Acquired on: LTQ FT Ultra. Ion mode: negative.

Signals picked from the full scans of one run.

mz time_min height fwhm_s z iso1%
483.188 11.25 2.3e4 225 - -
409.151 11.28 3.3e4 229 - -
480.160 11.28 7.5e3 186 - -
445.151 11.28 7.4e3 115 - -
437.146 11.37 3.8e4 85 - -
535.183 11.37 1.5e4 224 - -
477.177 11.40 2.0e4 233 - -
593.188 11.43 9.4e3 172 - -
507.188 11.46 2.1e4 230 - -
220.998 11.49 1.1e4 11 - -
814.367 11.49 9.2e3 23 - -
431.136 11.49 6.7e3 88 - -
533.167 11.52 9.5e3 162 - -
393.156 11.55 2.5e4 196 - -
521.167 11.55 1.8e4 235 - -
535.219 11.55 1.3e4 236 - -
621.220 11.55 7.5e3 156 - -
467.193 11.58 2.1e4 161 - -
395.172 11.61 2.0e4 193 1 26
593.225 11.61 8.3e3 220 - -
591.209 11.61 8.1e3 189 - -
422.154 11.61 7.2e3 208 - -
220.994 11.69 1.1e4 28 - -
597.387 11.72 2.4e4 7 - -
391.140 11.72 1.5e4 207 - -
433.151 11.72 1.5e4 237 - -
539.214 11.72 1.2e4 188 1 38
363.145 11.72 1.1e4 194 - -
413.182 11.72 9.9e3 214 - -
379.140 11.78 1.6e4 62 - -
479.193 11.81 2.3e4 222 1 31
187.098 11.81 1.5e4 7 - -
489.177 11.81 1.0e4 214 - -
477.141 11.81 9.5e3 7 - -
469.208 11.81 9.4e3 225 - -
595.240 11.81 7.1e3 191 - -
465.177 11.84 2.6e4 247 - -
365.161 11.84 1.1e4 115 - -
579.209 11.84 1.1e4 192 1 36
461.146 11.84 1.0e4 64 - -
383.172 11.84 9.8e3 223 - -
508.191 11.84 7.4e3 168 - -
605.225 11.84 6.8e3 210 - -
481.208 11.87 1.6e4 248 - -
447.167 11.87 1.5e4 142 - -
565.230 11.87 1.1e4 223 1 30
525.235 11.87 7.5e3 214 - -
517.172 11.87 7.1e3 224 - -
437.182 11.90 2.5e4 246 1 30
581.225 11.90 8.8e3 202 - -
477.141 11.93 1.2e4 53 - -
475.162 11.93 1.1e4 216 - -
377.125 11.93 9.7e3 84 - -
436.170 11.93 8.1e3 162 - -
531.188 11.93 6.8e3 158 - -
509.203 11.96 1.9e4 245 - -
521.203 11.96 1.7e4 219 - -
497.203 11.96 1.5e4 226 - -
814.395 11.96 9.3e3 18 - -
403.140 11.96 7.2e3 129 - -
451.198 11.99 2.1e4 206 - -
505.172 11.99 1.4e4 215 - -
563.214 11.99 1.1e4 200 1 32
567.245 11.99 7.1e3 203 - -
483.224 11.99 6.8e3 187 - -
665.246 11.99 6.7e3 55 - -
421.151 12.02 2.7e4 253 - -
561.198 12.02 7.8e3 197 - -
551.214 12.05 1.4e4 238 - -
466.180 12.05 8.5e3 176 - -
449.146 12.08 1.9e4 80 - -
405.156 12.08 1.5e4 235 - -
511.219 12.08 1.1e4 221 - -
449.182 12.11 2.2e4 193 - -
549.198 12.11 1.3e4 227 - -
541.230 12.11 7.4e3 170 - -
523.219 12.14 1.5e4 221 - -
547.219 12.14 9.9e3 195 - -
439.198 12.20 1.5e4 108 - -
723.503 12.29 1.1e5 7 1 36
713.475 12.29 5.2e4 7 1 38
814.408 12.32 8.6e3 18 - -
537.235 12.35 9.8e3 202 - -
533.203 12.38 1.1e4 187 1 37
423.203 12.38 1.1e4 231 - -
220.986 12.43 7.2e3 20 - -
409.187 12.50 1.4e4 231 1 29
491.193 12.53 1.6e4 232 - -
553.230 12.53 1.1e4 205 - -
220.986 12.56 1.1e4 85 - -
479.229 12.56 9.8e3 224 - -
814.380 12.56 9.7e3 14 - -
577.193 12.56 9.1e3 192 - -
607.240 12.58 8.6e3 189 1 35
367.177 12.58 7.1e3 163 - -
493.208 12.64 1.7e4 227 1 37
507.224 12.64 1.4e4 203 - -
397.151 12.64 1.3e4 57 - -
461.182 12.64 1.2e4 213 - -
391.177 12.64 9.2e3 217 - -
